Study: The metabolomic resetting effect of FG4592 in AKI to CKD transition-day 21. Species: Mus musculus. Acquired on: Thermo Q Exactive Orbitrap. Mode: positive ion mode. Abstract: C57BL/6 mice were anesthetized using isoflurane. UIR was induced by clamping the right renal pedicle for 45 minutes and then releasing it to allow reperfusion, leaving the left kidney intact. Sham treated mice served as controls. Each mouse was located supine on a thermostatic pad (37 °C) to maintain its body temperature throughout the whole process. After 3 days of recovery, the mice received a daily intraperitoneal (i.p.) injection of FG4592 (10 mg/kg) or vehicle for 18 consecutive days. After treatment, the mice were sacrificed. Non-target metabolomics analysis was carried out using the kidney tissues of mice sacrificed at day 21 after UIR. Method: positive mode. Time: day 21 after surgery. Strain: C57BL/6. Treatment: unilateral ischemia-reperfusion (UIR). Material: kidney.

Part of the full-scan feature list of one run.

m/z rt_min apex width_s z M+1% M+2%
206.0 6.70 4.1e6 6 1 18 2
205.1 6.73 1.4e8 4 1 12 1
200.0 6.73 3.7e7 4 1 2 -
279.2 6.73 2.1e7 15 - - -
189.1 6.73 1.8e7 4 1 4 -
154.0 6.73 1.1e7 6 - - -
202.0 6.73 1.1e7 6 1 11 3
146.1 6.73 7.2e6 6 1 8 2
159.1 6.73 5.0e6 4 - - -
156.0 6.73 3.8e6 6 1 4 7
132.1 6.73 3.6e6 13 1 8 -
201.0 6.75 4.1e7 6 - - -
256.8 6.75 1.1e7 6 - - -
155.0 6.75 9.4e6 6 1 2 2
118.1 6.75 5.0e6 9 1 11 10
257.2 6.75 4.1e6 6 - - -
83.1 6.75 3.6e6 20 - - -
157.0 6.75 3.1e6 6 1 9 -
156.0 6.77 4.4e7 4 1 0 -
203.0 6.77 1.5e7 6 1 2 -
118.1 6.77 5.5e6 9 1 10 9
157.0 6.77 4.1e6 4 - - -
202.0 6.80 5.1e7 4 - - -
279.2 6.80 2.1e7 7 - - -
149.0 6.80 2.0e7 19 - - -
201.0 6.80 1.6e7 7 - - -
155.0 6.80 4.0e6 6 1 5 -
200.0 6.82 3.1e7 5 1 3 -
100.1 6.82 3.1e7 7 - - -
154.0 6.82 1.0e7 5 - - -
709.9 6.85 3.2e6 11 1 7 -
149.0 6.87 1.9e7 5 - - -
293.2 6.87 3.4e6 8 - - -
100.1 6.95 2.8e7 6 - - -
316.2 6.95 3.9e6 6 - - -
100.1 7.00 3.2e7 12 - - -
149.0 7.03 1.9e7 6 - - -
132.1 7.03 3.9e6 16 1 6 -
190.0 7.05 4.0e6 9 1 12 -
100.1 7.16 2.9e7 5 - - -
295.1 7.16 3.1e6 5 - - -
100.1 7.23 3.1e7 6 - - -
160.1 7.23 4.4e6 6 1 4 -
149.0 7.26 2.0e7 9 - - -
279.2 7.29 2.0e7 15 - - -
132.1 7.29 3.8e6 9 1 7 2
100.1 7.31 3.1e7 9 - - -
130.0 7.33 5.4e6 37 1 16 -
316.2 7.36 2.3e7 9 1 21 -
130.2 7.36 5.8e6 5 1 15 -
100.1 7.39 3.1e7 5 - - -
130.1 7.39 5.1e6 6 1 17 -
149.0 7.41 1.9e7 8 1 2 3
279.2 7.44 2.1e7 11 - - -
100.1 7.46 3.4e7 8 - - -
147.9 7.49 7.5e6 6 - - -
145.9 7.51 4.9e6 6 - - -
147.9 7.51 4.7e6 6 - - -
100.1 7.54 3.0e7 8 1 0 -
294.9 7.54 5.2e6 6 - - -
300.7 7.54 3.7e6 6 - - -
279.2 7.57 2.0e7 6 - - -
149.0 7.57 2.0e7 11 1 0 -
377.1 7.59 6.6e6 8 - - -
279.2 7.64 1.9e7 6 - - -
149.0 7.64 1.8e7 9 - - -
100.1 7.74 3.2e7 15 - - -
226.1 7.77 6.0e6 5 1 11 -
132.1 7.77 3.0e6 8 - - -
279.2 7.82 2.0e7 12 - - -
105.0 7.85 4.1e6 5 - - -
118.1 7.85 3.4e6 6 - - -
180.1 7.87 8.4e6 6 1 3 -
279.2 7.90 2.1e7 21 1 18 -
149.0 7.90 2.1e7 14 1 9 -
130.1 7.90 4.9e6 8 1 2 -
100.1 7.92 3.3e7 8 - - -
149.0 7.95 1.8e7 8 1 10 3
226.1 7.98 4.5e6 5 1 14 -
132.1 8.00 3.2e6 14 - - -
149.0 8.03 1.9e7 9 - - -
149.0 8.13 1.7e7 8 - - -
118.1 8.15 5.7e6 162 1 5 -
100.1 8.18 3.2e7 6 - - -
149.0 8.20 1.9e7 16 1 0 2
149.0 8.23 1.8e7 8 1 0 3
132.1 8.23 3.2e6 16 1 6 3
130.1 8.28 5.2e6 8 - - -
279.2 8.36 2.0e7 6 - - -
149.0 8.36 1.9e7 6 - - -
194.1 8.36 6.0e6 6 1 3 -
279.2 8.46 2.0e7 20 - - -
149.0 8.46 1.9e7 8 - - -
100.1 8.49 3.4e7 26 1 6 6
149.0 8.51 1.8e7 8 - - -
357.2 8.54 4.0e6 5 - - -
149.0 8.56 1.9e7 8 - - -
100.1 8.61 3.2e7 6 1 0 3
149.0 8.64 1.9e7 11 - - -
149.0 8.69 1.8e7 9 - - -
